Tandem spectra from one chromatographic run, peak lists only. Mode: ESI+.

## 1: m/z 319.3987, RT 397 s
mass/charge	Rel. Int.
76.9361	47
84.9462	54
145.0878	58
155.1376	43
179.0394	57
179.1273	38
220.8624	35
227.9382	47
228.2748	43
230.1818	100
231.0460	43
245.0527	80
251.1674	55
265.3313	51
299.2382	38
304.9965	36
317.2057	50
317.2659	46

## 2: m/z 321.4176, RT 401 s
mass/charge	Rel. Int.
101.0567	36
107.0848	29
123.1173	20
135.1174	31
161.1399	24
211.2029	28
223.0914	23
232.1266	25
245.1427	27
259.2054	25
260.2251	34
265.1527	23
270.1986	39
293.9333	24
305.2429	30
316.7341	24
319.2248	100
319.3671	20

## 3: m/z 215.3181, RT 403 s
mass/charge	Rel. Int.
89.0772	58
98.8981	54
101.0547	20
109.0975	54
111.1185	60
130.9953	60
151.9739	26
153.1289	57
177.0134	100
177.1696	88
180.0375	72
187.0228	46
195.1751	29
197.0085	72
213.8132	40

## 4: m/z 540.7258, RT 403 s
mass/charge	Rel. Int.
124.0839	64
164.1085	63
177.1272	61
193.1069	56
224.1713	54
257.0505	54
263.1636	57
271.1557	82
340.3217	60
375.2210	60
391.1861	79
402.2909	64
430.7743	58
444.2041	66
466.3648	59
537.3792	100
538.3871	67
538.9387	57

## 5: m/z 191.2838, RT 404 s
mass/charge	Rel. Int.
107.0806	50
119.1232	100
121.1054	90
135.1173	77
136.0998	67
139.0802	85
147.0908	77
148.1230	88
163.9760	48
175.0283	71

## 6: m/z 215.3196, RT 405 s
mass/charge	Rel. Int.
95.0908	92
101.0628	70
123.1106	46
131.0978	55
167.0375	62
178.1642	55
181.0950	18
183.1169	100
195.0723	52
197.1901	56

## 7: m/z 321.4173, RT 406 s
mass/charge	Rel. Int.
93.9032	74
123.0753	54
142.1379	68
148.1933	80
150.9821	55
167.0169	53
172.9627	59
180.1483	54
193.1599	53
251.9748	66
254.2572	39
258.0628	53
263.9131	34
265.1493	39
287.1904	42
319.1145	39
319.1500	100
319.2211	73

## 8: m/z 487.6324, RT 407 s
mass/charge	Rel. Int.
145.0802	77
210.1138	78
243.1185	73
259.1922	88
260.1573	83
273.9363	72
277.1997	72
296.2194	77
299.2373	66
301.2128	80
303.1775	72
403.1692	100
425.3276	66
467.3096	66
471.2457	72
477.7776	73
485.2878	86
485.7830	78

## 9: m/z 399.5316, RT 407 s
mass/charge	Rel. Int.
133.0987	77
188.2246	70
211.1360	67
215.2002	61
265.1718	62
271.1541	59
287.1160	59
299.1616	65
312.1257	65
321.2005	65
347.1743	70
360.1885	62
360.6871	67
365.7420	80
397.2065	72
397.2382	64
397.2762	100
397.2983	70

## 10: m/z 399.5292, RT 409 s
mass/charge	Rel. Int.
135.0039	61
148.1059	65
173.0803	63
178.1693	81
187.0988	61
200.1403	74
228.1148	57
243.1308	67
277.1367	65
293.2134	69
299.9019	75
309.2616	58
348.2354	61
361.2995	56
365.7382	68
397.2200	58
397.2834	100
397.4126	60

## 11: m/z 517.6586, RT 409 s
mass/charge	Rel. Int.
100.0850	61
111.0934	58
133.0851	60
176.0089	56
188.1047	67
210.1226	69
217.0433	63
255.2310	57
256.2314	65
332.1295	73
332.1912	61
434.1882	57
487.5173	58
488.8582	69
494.9615	70
497.1419	58
515.2902	57
515.3654	100

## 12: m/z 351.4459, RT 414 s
mass/charge	Rel. Int.
103.0609	40
124.9877	79
175.1864	72
193.1126	63
196.0882	56
204.1066	47
269.1501	66
280.1365	68
283.3059	40
284.2612	56
288.2876	56
289.9929	50
291.7949	50
312.2036	53
313.2979	44
328.9969	59
349.1775	74
349.2664	100

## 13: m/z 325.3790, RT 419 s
mass/charge	Rel. Int.
99.1161	49
107.0848	54
112.1425	63
121.1033	74
149.1299	50
162.8011	78
177.1142	66
190.1682	44
191.1820	50
219.2034	100
223.0529	71
237.2078	48
281.1833	65
281.2533	54
284.1841	56
285.2753	71
289.2480	38
291.2514	63

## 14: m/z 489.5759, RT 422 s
mass/charge	Rel. Int.
225.1080	9
255.2286	26
256.2380	10
293.0505	9
299.2654	11
312.2916	9
339.0005	8
418.7758	10
425.2054	9
471.3028	9
478.3223	8
480.2433	9
484.4779	12
486.8415	22
487.2784	42
487.3618	100
487.4211	10
487.8015	9

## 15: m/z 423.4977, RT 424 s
mass/charge	Rel. Int.
121.9017	67
141.9745	51
227.2028	53
239.2318	56
255.2328	100
255.2899	52
279.1588	48
302.9600	49
318.6673	63
335.1467	54
340.1594	62
385.1771	47
386.2752	56
391.0992	49
404.9981	63
405.3706	51
421.2636	72
421.3547	52

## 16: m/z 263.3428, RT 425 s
mass/charge	Rel. Int.
117.0693	48
125.0591	32
151.0779	49
195.1145	36
227.0560	30
261.0861	42
261.1243	100

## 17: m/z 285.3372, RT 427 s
mass/charge	Rel. Int.
81.0687	50
99.0847	78
123.1195	74
160.1462	67
173.0963	64
206.1984	81
215.0430	47
221.1934	81
225.2303	100
237.2169	53
239.1986	91
247.1250	72
263.1542	16
269.2248	91
283.1414	64

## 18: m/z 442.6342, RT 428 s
mass/charge	Rel. Int.
113.9745	64
149.1539	61
177.9703	71
185.1499	69
243.0131	56
273.0546	85
274.1209	64
275.2686	64
299.8263	68
346.7741	68
358.1599	60
359.3583	74
383.1794	85
383.3019	81
399.2118	60
405.6863	61
440.2541	100
440.3042	63

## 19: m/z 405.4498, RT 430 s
mass/charge	Rel. Int.
149.1299	17
202.9741	22
214.9702	18
279.1584	13
285.9244	15
297.1695	19
318.2199	17
325.2677	100
326.2723	80
326.9899	16
327.2742	14
339.1765	14
347.9059	19
364.1388	14
378.3347	19
403.2742	20
403.3060	15
403.3499	13

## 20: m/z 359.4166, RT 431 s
mass/charge	Rel. Int.
158.9350	60
169.1092	83
232.0754	76
251.0475	60
265.7463	60
268.2969	76
293.2449	81
301.2205	59
305.2293	71
306.6736	64
308.7399	71
321.2370	86
321.9542	60
330.1965	98
340.9489	76
341.1804	67
342.7773	68
343.1200	100

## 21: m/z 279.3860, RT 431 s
mass/charge	Rel. Int.
78.0132	69
94.0654	80
105.0684	69
123.1187	91
124.8300	73
130.1157	93
137.1302	89
142.1287	80
145.1045	73
149.0522	80
151.1095	96
156.8847	75
167.9107	82
195.1421	89
220.2122	84
233.0767	91
247.1315	100
267.1591	91

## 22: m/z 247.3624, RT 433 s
mass/charge	Rel. Int.
109.0352	8
113.9788	13
120.0589	6
131.1093	12
173.1303	20
180.7899	15
186.8134	11
200.7857	15
203.1327	16
221.1874	11
229.2151	100
229.8796	17
230.2142	52
232.1569	8

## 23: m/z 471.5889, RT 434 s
mass/charge	Rel. Int.
149.1299	65
161.0894	60
193.1625	78
204.1891	76
227.1337	94
229.1232	58
238.0298	60
317.1877	75
330.8402	81
360.2308	60
376.9773	61
410.2766	62
415.7722	61
424.2213	75
438.4530	61
468.3948	65
469.4054	100
469.4578	85

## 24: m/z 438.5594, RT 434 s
mass/charge	Rel. Int.
113.0906	39
185.0473	35
191.1349	36
200.1238	42
258.1590	34
267.2013	45
305.1075	33
309.2504	38
316.0759	41
322.1683	48
324.7413	48
331.2022	32
361.1944	31
410.1598	32
411.2647	38
419.3298	38
421.3510	100
436.3207	46

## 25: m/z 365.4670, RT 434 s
mass/charge	Rel. Int.
115.0200	65
130.9977	55
183.0255	64
188.9983	50
211.1133	74
236.0509	55
251.0442	64
273.1833	49
286.1464	100
287.1705	66
291.2616	55
303.2127	62
309.3624	80
318.1878	49
326.1664	96
342.9429	59
363.1635	55
363.2682	55

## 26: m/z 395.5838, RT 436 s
mass/charge	Rel. Int.
99.1160	58
105.0683	53
139.9898	45
151.1509	45
162.1365	43
213.1606	43
254.2319	41
295.8466	50
310.1887	47
335.2045	48
359.2644	41
367.2090	43
371.3615	41
376.1893	45
376.2820	53
377.3217	100
384.7628	50
393.2003	51

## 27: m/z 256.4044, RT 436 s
mass/charge	Rel. Int.
75.1023	80
82.8737	96
133.0529	67
144.1328	83
149.0083	59
158.0805	96
177.9677	87
179.1722	65
201.1185	98
202.1328	91
208.8037	70
214.7891	93
215.0283	46
215.8782	61
217.0316	72
218.0999	85
219.2121	85
237.1371	100

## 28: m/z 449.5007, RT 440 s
mass/charge	Rel. Int.
96.9195	27
127.0739	33
132.0655	25
133.0850	28
171.1096	27
178.1641	25
199.1227	25
219.1176	30
289.2509	21
301.2232	27
324.2210	25
347.0298	31
369.2931	100
370.3000	43
429.3382	33
431.2657	22
434.3165	23
447.2606	22

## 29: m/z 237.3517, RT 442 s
mass/charge	Rel. Int.
84.0701	24
126.9689	33
135.1185	34
151.1488	27
163.1482	31
172.7983	38
177.1621	32
181.0499	23
191.0942	21
199.0222	23
202.0823	42
219.2098	100
219.2391	25
220.2065	23

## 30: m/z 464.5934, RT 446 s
mass/charge	Rel. Int.
131.0016	56
137.0619	45
185.1384	53
189.0931	59
210.9330	47
279.2367	51
283.2658	48
293.1205	44
299.0574	44
309.1718	51
332.1536	56
361.2228	54
383.2209	44
426.3282	53
444.3325	46
457.9577	47
461.3320	47
462.2898	100

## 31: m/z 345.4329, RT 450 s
mass/charge	Rel. Int.
135.1117	66
185.9645	100
206.1169	98
257.1349	75
287.1921	63
289.2727	61
290.2312	52
314.1519	68
316.2255	64
343.2239	61

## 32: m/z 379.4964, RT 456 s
mass/charge	Rel. Int.
113.9818	58
147.1230	68
168.0066	82
180.9539	92
219.2068	67
242.0036	62
245.1743	95
250.7293	68
270.1040	92
274.0523	100
318.1557	45
320.1855	45
340.1771	70
341.2791	63
345.2790	58
346.2077	70
377.2589	80
377.3069	88

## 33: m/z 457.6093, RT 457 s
mass/charge	Rel. Int.
133.0724	41
208.1095	46
219.1188	43
219.2130	38
221.2239	44
283.2598	100
284.2704	42
288.1024	36
299.1661	42
313.1576	38
343.0795	36
411.3575	39
416.2794	38
416.7667	42
429.8130	45
453.0760	35
455.2591	37
455.3374	55

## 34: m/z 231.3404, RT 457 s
mass/charge	Rel. Int.
105.0683	60
107.0817	61
109.1007	41
119.0808	64
121.0977	71
122.0983	69
123.1117	55
133.0999	57
138.0601	49
147.1136	60
148.1048	59
149.1333	41
151.1495	44
160.1221	59
193.1384	100
199.1519	57
211.9881	43
227.2034	39

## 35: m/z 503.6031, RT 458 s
mass/charge	Rel. Int.
174.0441	17
187.0986	18
208.1159	20
276.1690	23
283.2684	17
284.2760	29
342.7341	18
345.9353	21
432.1150	23
470.2719	18
486.2587	18
500.3007	32
501.3185	27
501.3332	64
501.3789	100
501.5099	22
501.8051	31
503.6015	17

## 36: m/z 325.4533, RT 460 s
mass/charge	Rel. Int.
156.0575	62
163.0340	89
169.0099	71
183.1134	84
199.0378	84
204.0346	65
205.7948	100
229.1943	80
237.2128	65
254.1642	71
283.2677	65
285.1529	78
286.1516	96
302.9825	85
304.0641	64
307.1830	74
307.2122	73
323.1066	73

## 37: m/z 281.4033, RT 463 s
mass/charge	Rel. Int.
111.1143	53
125.1321	55
133.1021	57
149.1369	52
179.1393	34
179.1800	31
193.1590	37
197.1480	41
207.1679	44
207.1994	34
217.2014	32
219.2108	44
245.2229	100
246.2363	46
263.2380	92
263.2861	30
264.2354	40
279.1212	33

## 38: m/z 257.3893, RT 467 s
mass/charge	Rel. Int.
93.1065	65
109.1486	96
117.1409	69
139.1658	96
159.1990	100
174.8272	81
189.0083	38
196.2114	83
223.1427	25
232.0960	54

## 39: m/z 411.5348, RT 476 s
mass/charge	Rel. Int.
107.9618	63
135.0852	100
171.1049	90
187.9032	62
190.1244	77
214.0902	62
220.1532	65
265.2762	62
267.1625	90
275.3352	62
288.9810	73
329.1778	65
355.1883	70
368.3047	70
378.2901	77
392.3646	63
409.2982	63
409.4311	65

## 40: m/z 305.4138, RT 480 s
mass/charge	Rel. Int.
109.1014	93
156.8865	100
184.2166	9
221.1335	64
250.9392	22
285.9636	9
288.1481	51
290.2054	31
303.0591	58
303.1042	55
303.8251	49

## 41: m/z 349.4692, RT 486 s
mass/charge	Rel. Int.
93.0681	67
110.9800	35
173.0670	71
265.8719	76
267.1582	59
269.1196	61
271.2619	76
305.2560	63
309.2075	100
310.2125	78
314.8063	76
321.1075	80
323.3899	76
346.2440	33
347.2073	61
347.2444	76
347.9529	24

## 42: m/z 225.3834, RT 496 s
mass/charge	Rel. Int.
98.1033	100
113.1545	59
143.0209	86
145.1132	50
153.9972	66
184.1316	66
186.1651	71
197.1566	80
198.1578	71
207.0656	30
207.1000	80
218.1722	9

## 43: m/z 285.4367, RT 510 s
mass/charge	Rel. Int.
126.1017	69
127.1092	93
182.1533	37
201.1810	100
205.1757	54
209.7900	39
217.1037	74
257.1960	52
283.1903	74

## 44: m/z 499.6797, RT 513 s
mass/charge	Rel. Int.
97.1030	100
131.9160	58
148.0106	73
226.9576	79
231.1376	63
233.1718	81
243.0765	73
279.1992	67
295.0718	58
328.7344	57
354.2256	60
420.3727	82
461.3219	84
468.5167	72
486.4072	70
494.4002	91
497.3647	79
497.4221	58

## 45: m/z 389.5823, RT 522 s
mass/charge	Rel. Int.
111.1143	13
113.1338	27
117.0873	16
117.8809	21
120.1187	15
121.0276	16
127.1500	19
141.1538	13
141.1704	13
149.0217	100
150.0220	20
155.1909	17
167.0336	62
197.2158	14
197.2365	21
255.2722	23
313.3048	31
371.3541	15

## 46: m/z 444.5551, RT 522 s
mass/charge	Rel. Int.
123.1139	64
135.0004	69
204.9725	82
233.1744	59
235.1779	90
264.1952	84
265.1566	69
318.2057	61
351.2503	100
389.3704	64
402.3312	66
405.3100	64
424.2742	59
425.3774	62
428.2755	75
441.0772	61
441.4533	67
442.3192	87

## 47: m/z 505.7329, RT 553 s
mass/charge	Rel. Int.
101.1054	27
113.1533	26
117.1107	27
127.1711	31
167.1241	27
175.1616	47
195.2350	27
233.2069	27
234.2249	31
235.2737	28
251.2239	31
255.3137	99
313.3616	100
314.3594	28
314.3828	51
331.3613	28
371.4193	41
503.5667	27

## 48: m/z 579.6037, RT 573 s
mass/charge	Rel. Int.
82.1147	9
123.9305	9
142.9377	7
146.0926	12
164.9180	100
166.9196	7
200.1583	9
210.9239	16
373.7189	9
378.9491	9
498.3827	9
511.2821	18
512.2917	10
539.4074	8
555.3605	7
564.4946	7
577.3559	13
577.5556	9

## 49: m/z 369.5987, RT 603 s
mass/charge	Rel. Int.
103.1127	18
115.0489	37
144.0861	81
235.2412	64
242.1981	45
243.0938	53
247.2436	70
305.2000	38
324.0588	21
324.3263	93
324.7577	26
325.3228	56
327.2185	47
362.1913	34
367.3372	100

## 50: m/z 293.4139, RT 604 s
mass/charge	Rel. Int.
111.1285	9
134.9961	7
143.1230	9
156.9928	9
158.9635	20
160.1330	100
160.1599	10
161.1460	13
184.9804	5
226.9540	9
227.0230	12
273.2263	10
291.1218	8
291.1795	10

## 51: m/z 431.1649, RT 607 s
mass/charge	Rel. Int.
74.9192	18
158.9607	51
209.0335	18
215.0454	28
226.9530	100
227.9523	24
229.2730	14
270.8648	11
294.0508	18
295.1027	12
311.1546	15
383.6829	13
394.2940	10
395.3101	10
398.3105	17
428.3042	18
428.3454	17
429.3096	32

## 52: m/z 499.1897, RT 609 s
mass/charge	Rel. Int.
91.9825	21
94.9079	18
96.9227	18
158.9686	18
226.9477	100
228.9540	18
294.9321	15
309.6825	21
362.9257	18
365.2986	27
367.0691	16
372.7788	15
430.9087	15
496.3786	21
496.5692	15
497.2434	16
497.4520	20
497.5674	15

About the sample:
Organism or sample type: Homo sapiens
Acquired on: maXis
Sample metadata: method: electrospray ionization (positive), C18 reverse phase, maXis Impact; clinical group: healthy; material: skin swab; extract: ethanol-water (1:1)
Title: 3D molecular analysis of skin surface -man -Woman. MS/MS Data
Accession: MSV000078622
